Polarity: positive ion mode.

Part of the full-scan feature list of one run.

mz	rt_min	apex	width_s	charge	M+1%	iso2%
570.462	13.80	6.7e1	16	-	-	-
410.366	13.80	6.5e1	3	-	-	-
438.394	13.81	6.0e1	8	1	44	-
703.548	13.81	4.2e1	15	1	46	-
615.485	13.81	3.9e1	3	-	-	-
440.360	13.82	6.1e1	18	-	-	-
380.335	13.82	3.4e1	9	-	-	-
243.889	13.82	3.2e1	3	-	-	-
223.988	13.83	5.6e1	5	-	-	-
791.611	13.83	4.3e1	4	-	-	-
528.422	13.85	5.0e1	5	-	-	-
834.630	13.86	5.7e1	5	1	41	-
434.378	13.86	3.4e1	10	-	-	-
154.969	13.86	3.4e1	16	-	-	-
600.463	13.86	3.2e1	7	-	-	-
137.968	13.86	3.2e1	5	-	-	-
186.979	13.87	7.4e1	10	-	-	-
628.503	13.88	3.2e1	10	-	-	-
141.985	13.89	6.4e1	3	-	-	-
223.992	13.89	5.3e1	4	-	-	-
512.415	13.90	4.5e1	27	-	-	-
335.282	13.90	3.5e1	10	-	-	-
834.618	13.91	4.9e1	7	-	-	-
498.410	13.93	4.5e1	4	-	-	-
153.954	13.93	3.7e1	21	-	-	-
760.575	13.93	3.2e1	9	-	-	-
452.407	13.94	5.9e1	6	-	-	-
540.442	13.94	3.6e1	12	1	34	-
145.955	13.94	3.0e1	4	-	-	-
746.566	13.94	1.1e2	30	-	-	-
703.553	13.94	5.2e1	8	-	-	-
280.267	13.94	4.6e1	5	-	-	-
571.468	13.94	3.9e1	7	-	-	-
284.912	13.94	3.4e1	16	-	-	-
584.479	13.94	3.0e1	5	-	-	-
790.593	13.95	7.7e1	25	-	-	-
156.992	13.96	3.7e1	18	-	-	-
223.989	13.97	6.9e1	18	-	-	-
424.376	13.97	6.0e1	8	-	-	-
487.106	13.97	4.3e1	3	-	-	-
299.086	13.98	4.7e1	5	-	-	-
158.966	13.98	3.3e1	3	-	-	-
659.517	13.99	5.2e1	20	-	-	-
182.965	13.99	8.4e1	15	-	-	-
747.571	13.99	5.2e1	17	-	-	-
394.345	13.99	4.6e1	5	-	-	-
716.550	13.99	3.0e1	4	-	-	-
615.493	14.00	5.8e1	15	-	-	-
165.991	14.00	3.4e1	10	-	-	-
529.424	14.00	3.2e1	5	-	-	-
482.412	14.01	8.1e1	3	-	-	-
703.543	14.02	6.6e1	14	-	-	-
440.362	14.02	5.5e1	6	-	-	-
366.327	14.02	4.1e1	6	-	-	-
527.431	14.02	4.1e1	5	-	-	-
335.276	14.02	3.8e1	8	-	-	-
426.412	14.02	3.7e1	4	-	-	-
431.095	14.02	3.5e1	4	-	-	-
298.086	14.03	8.2e1	7	-	-	-
355.069	14.03	3.5e1	5	-	-	-
241.888	14.03	3.4e1	6	-	-	-
423.335	14.04	3.1e1	7	-	-	-
429.089	14.05	1.2e2	11	-	-	-
149.040	14.05	8.6e1	7	-	-	-
571.461	14.05	4.9e1	7	-	-	-
501.093	14.05	4.2e1	7	-	-	-
141.960	14.05	3.5e1	10	-	-	-
379.311	14.05	3.2e1	7	-	-	-
498.401	14.05	4.7e1	5	-	-	-
527.441	14.05	4.5e1	9	-	-	-
394.348	14.05	3.8e1	18	-	-	-
834.606	14.06	3.9e1	6	-	-	-
154.972	14.06	3.8e1	6	-	-	-
422.374	14.06	3.7e1	12	-	-	-
412.392	14.06	3.0e1	9	-	-	-
424.381	14.07	6.7e1	9	-	-	-
410.364	14.07	6.1e1	11	-	-	-
572.440	14.07	4.5e1	9	-	-	-
464.418	14.07	3.7e1	6	-	-	-
484.389	14.08	7.8e1	43	-	-	-
141.986	14.08	6.2e1	12	-	-	-
430.094	14.08	4.6e1	10	-	-	-
396.337	14.08	4.6e1	7	-	-	-
299.082	14.09	6.0e1	3	-	-	-
366.318	14.09	3.6e1	9	-	-	-
571.470	14.10	5.3e1	10	-	-	-
408.359	14.10	4.8e1	3	-	-	-
454.371	14.10	4.2e1	8	-	-	-
225.063	14.10	3.1e1	4	-	-	-
243.885	14.11	4.5e1	7	1	29	-
572.450	14.12	4.4e1	5	-	-	-
487.373	14.12	3.5e1	5	-	-	-
615.488	14.13	6.3e1	24	-	-	-
284.911	14.13	4.1e1	9	-	-	-
151.952	14.13	3.5e1	77	-	-	-
791.604	14.13	3.0e1	16	-	-	-
149.043	14.14	9.9e1	8	1	17	-
101.071	14.14	6.1e1	70	-	-	-
396.344	14.14	4.8e1	23	-	-	-
355.072	14.14	4.8e1	8	-	-	-
